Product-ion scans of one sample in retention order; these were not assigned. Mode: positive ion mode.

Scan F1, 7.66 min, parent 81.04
53.998  363 / 54.034  999

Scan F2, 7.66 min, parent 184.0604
51.023  71 / 60.958  33 / 62.968  28 / 68.050  36 / 69.033  85 / 79.018  568 / 96.044  256 / 97.028  211 / 104.077  40 / 111.014  34 / 113.107  44 / 125.024  999 / 184.061  525

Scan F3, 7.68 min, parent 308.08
69.082  21 / 85.029  114 / 98.984  999 / 155.047  27 / 176.043  731 / 249.113  30

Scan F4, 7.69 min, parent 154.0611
52.019  15 / 53.039  12 / 68.013  512 / 69.045  75 / 95.024  602 / 96.044  8 / 110.060  14 / 110.072  29 / 112.050  396 / 126.054  58 / 136.050  382 / 154.061  999

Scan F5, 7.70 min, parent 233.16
60.081  33 / 82.029  35 / 85.029  999 / 86.032  597 / 173.079  47 / 174.084  199 / 187.883  40 / 233.157  580

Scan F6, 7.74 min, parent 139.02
56.965  999 / 111.055  68

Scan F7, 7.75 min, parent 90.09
57.058  10 / 70.065  111 / 72.081  999 / 90.091  462

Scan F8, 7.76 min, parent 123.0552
54.034  233 / 55.018  49 / 68.050  85 / 82.029  19 / 95.060  339 / 96.045  115 / 102.109  12 / 123.055  999

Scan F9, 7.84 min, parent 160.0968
55.055  57 / 56.050  69 / 59.049  15 / 68.050  135 / 70.065  79 / 82.065  29 / 86.060  12 / 96.081  105 / 100.075  999 / 101.060  35 / 114.055  23 / 114.091  54 / 142.086  480 / 160.097  91

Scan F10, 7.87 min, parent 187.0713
54.034  39 / 56.050  24 / 62.929  11 / 68.050  54 / 70.065  12 / 81.045  70 / 82.053  17 / 84.045  75 / 86.060  55 / 95.060  430 / 96.044  14 / 96.069  470 / 97.076  405 / 98.060  15 / 123.055  312 / 125.071  487 / 128.071  13 / 129.074  18 / 141.066  999 / 169.060  519 / 187.072  895

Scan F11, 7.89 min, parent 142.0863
55.055  9 / 56.050  59 / 68.050  800 / 70.065  16 / 82.065  18 / 86.060  13 / 96.081  660 / 100.075  36 / 114.055  30 / 114.091  13 / 142.087  999

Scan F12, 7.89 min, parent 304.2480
53.003  77 / 53.039  13 / 55.055  144 / 57.070  15 / 69.070  834 / 71.049  14 / 83.060  16 / 83.085  26 / 84.044  100 / 103.055  60 / 111.117  999 / 129.065  29 / 130.065  875 / 147.076  64 / 158.061  46 / 175.088  12 / 199.168  113 / 263.077  11

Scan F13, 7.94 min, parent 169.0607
54.034  63 / 55.018  10 / 56.050  15 / 68.050  39 / 70.065  14 / 81.045  70 / 84.044  64 / 95.060  180 / 96.044  11 / 96.068  157 / 97.076  291 / 121.967  73 / 123.055  772 / 123.965  33 / 124.087  13 / 125.071  376 / 141.065  23 / 144.983  32 / 146.980  9 / 151.061  133 / 151.096  11 / 166.097  13 / 169.060  999

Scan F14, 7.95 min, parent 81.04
53.998  377 / 54.034  999

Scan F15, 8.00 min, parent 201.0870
51.023  40 / 55.055  15 / 56.050  35 / 68.050  22 / 69.034  68 / 72.044  20 / 79.018  360 / 96.044  134 / 97.029  201 / 100.076  455 / 111.055  15 / 114.091  19 / 125.023  784 / 142.087  22 / 160.060  12 / 160.097  17 / 184.061  999

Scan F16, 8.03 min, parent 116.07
51.036  38 / 53.039  36 / 55.018  268 / 55.054  199 / 58.065  75 / 66.920  39 / 70.065  544 / 72.044  105 / 72.081  104 / 75.055  58 / 79.943  43 / 88.991  47 / 98.060  885 / 116.071  999

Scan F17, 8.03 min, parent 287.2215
53.003  46 / 55.054  102 / 69.070  918 / 111.116  999 / 126.168  47 / 266.188  42 / 272.788  45

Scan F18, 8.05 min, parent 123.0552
54.034  195 / 55.018  49 / 66.099  24 / 68.050  109 / 90.938  27 / 95.060  360 / 96.044  61 / 123.055  999

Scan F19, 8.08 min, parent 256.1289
53.965  27 / 56.050  132 / 57.034  34 / 60.081  26 / 82.065  45 / 84.081  929 / 85.029  999 / 89.060  34 / 95.013  129 / 97.039  53 / 99.960  37 / 99.966  27 / 151.087  552 / 168.113  326 / 193.135  152 / 194.994  32 / 197.045  120 / 210.123  285 / 214.120  57 / 215.101  34 / 238.120  41 / 239.141  200

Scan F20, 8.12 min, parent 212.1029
53.002  10 / 54.034  17 / 56.050  13 / 58.066  96 / 67.042  30 / 68.050  191 / 72.081  41 / 80.050  11 / 81.045  72 / 82.065  20 / 83.060  54 / 90.091  37 / 95.060  344 / 96.068  437 / 97.076  53 / 107.060  58 / 109.076  955 / 123.011  56 / 124.087  145 / 125.070  20 / 126.102  59 / 135.054  29 / 153.067  135 / 166.097  52 / 168.068  10 / 168.114  95 / 170.092  95 / 171.077  17 / 194.093  56 / 212.104  999

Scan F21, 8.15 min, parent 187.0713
54.034  14 / 56.050  34 / 62.929  18 / 68.050  41 / 70.065  19 / 81.045  71 / 82.053  12 / 83.061  15 / 84.045  75 / 86.060  260 / 95.060  435 / 96.044  10 / 96.069  503 / 97.076  446 / 98.060  15 / 123.055  338 / 125.071  451 / 141.066  999 / 169.060  531 / 187.072  761

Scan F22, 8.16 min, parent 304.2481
53.003  59 / 55.055  108 / 69.070  702 / 71.049  12 / 83.086  16 / 111.117  999 / 199.168  123

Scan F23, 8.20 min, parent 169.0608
54.034  86 / 55.018  14 / 56.050  37 / 68.050  64 / 70.065  15 / 81.045  87 / 82.053  14 / 83.061  12 / 84.045  67 / 95.060  265 / 96.044  38 / 96.068  249 / 97.076  396 / 123.055  999 / 125.071  434 / 141.066  32 / 169.060  290

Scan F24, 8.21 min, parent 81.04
53.998  407 / 54.034  999

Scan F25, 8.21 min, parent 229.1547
58.066  96 / 59.073  15 / 60.081  60 / 68.050  24 / 70.065  667 / 88.884  14 / 96.081  61 / 114.055  26 / 142.087  279 / 151.031  17 / 183.092  18 / 229.157  999

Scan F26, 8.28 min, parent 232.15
60.081  41 / 61.020  21 / 85.029  999 / 140.972  22 / 155.159  22 / 173.081  155 / 177.827  25 / 232.153  319

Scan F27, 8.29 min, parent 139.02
56.965  999 / 111.055  113 / 112.040  38 / 121.039  37 / 126.059  27

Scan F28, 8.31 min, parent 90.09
56.050  15 / 57.058  18 / 70.065  108 / 72.081  999 / 90.091  520

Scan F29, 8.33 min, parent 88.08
55.403  34 / 64.481  38 / 70.065  999 / 70.253  38

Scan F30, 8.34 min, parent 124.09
60.009  14 / 83.060  159 / 96.044  123 / 107.060  29 / 124.087  999

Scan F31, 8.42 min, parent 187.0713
54.034  43 / 56.050  18 / 62.929  63 / 68.050  43 / 69.033  47 / 70.065  12 / 81.045  99 / 81.049  12 / 82.053  12 / 83.061  19 / 84.044  63 / 84.080  11 / 86.060  992 / 87.044  23 / 95.060  549 / 96.069  519 / 97.076  530 / 98.060  17 / 100.075  61 / 121.967  49 / 122.969  13 / 123.055  355 / 125.071  529 / 128.071  15 / 141.066  999 / 145.985  15 / 146.082  77 / 169.060  599 / 187.072  942

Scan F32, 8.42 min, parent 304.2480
53.003  38 / 55.054  104 / 69.070  740 / 71.049  13 / 83.086  14 / 111.116  999 / 199.169  131

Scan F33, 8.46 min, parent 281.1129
53.039  88 / 56.050  34 / 79.054  45 / 83.060  94 / 84.045  923 / 107.049  644 / 109.085  20 / 129.065  136 / 130.050  999 / 144.924  19 / 147.077  45 / 152.072  143 / 203.111  21 / 240.024  304 / 262.903  21

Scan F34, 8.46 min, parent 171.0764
54.034  11 / 68.050  45 / 81.045  31 / 95.060  347 / 96.068  704 / 97.076  142 / 125.071  399 / 125.108  39 / 153.067  8 / 171.077  999

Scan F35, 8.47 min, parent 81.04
53.998  321 / 54.034  999

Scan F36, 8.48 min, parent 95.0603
53.998  805 / 54.034  531 / 68.050  262 / 85.908  16 / 95.060  999

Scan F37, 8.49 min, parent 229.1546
55.018  7 / 58.066  84 / 59.073  16 / 60.081  57 / 68.050  19 / 70.065  588 / 96.081  70 / 98.060  7 / 114.055  44 / 114.091  19 / 116.070  16 / 124.075  17 / 142.087  258 / 229.153  999

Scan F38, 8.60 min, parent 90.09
56.050  17 / 57.057  16 / 70.065  114 / 72.081  999 / 90.091  554

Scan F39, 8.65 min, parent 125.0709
84.044  285 / 95.061  222 / 96.068  722 / 97.076  658 / 125.070  999

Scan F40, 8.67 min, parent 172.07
54.034  14 / 68.050  42 / 69.053  40 / 81.045  28 / 82.048  43 / 95.060  175 / 96.064  352 / 96.068  405 / 97.066  136 / 97.072  999 / 98.079  207 / 107.951  16 / 121.967  13 / 125.070  124 / 126.074  704 / 126.112  39 / 154.070  13

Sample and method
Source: Homo sapiens
Acquired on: Q Exactive
Run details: material: urine; extract: chloroform/methanol/water (1:3:1); smoking: NonSmoker; clinical group: resistant hypertension patients; method: pHILIC, Q Exactive, positive mode MS/MS
Title: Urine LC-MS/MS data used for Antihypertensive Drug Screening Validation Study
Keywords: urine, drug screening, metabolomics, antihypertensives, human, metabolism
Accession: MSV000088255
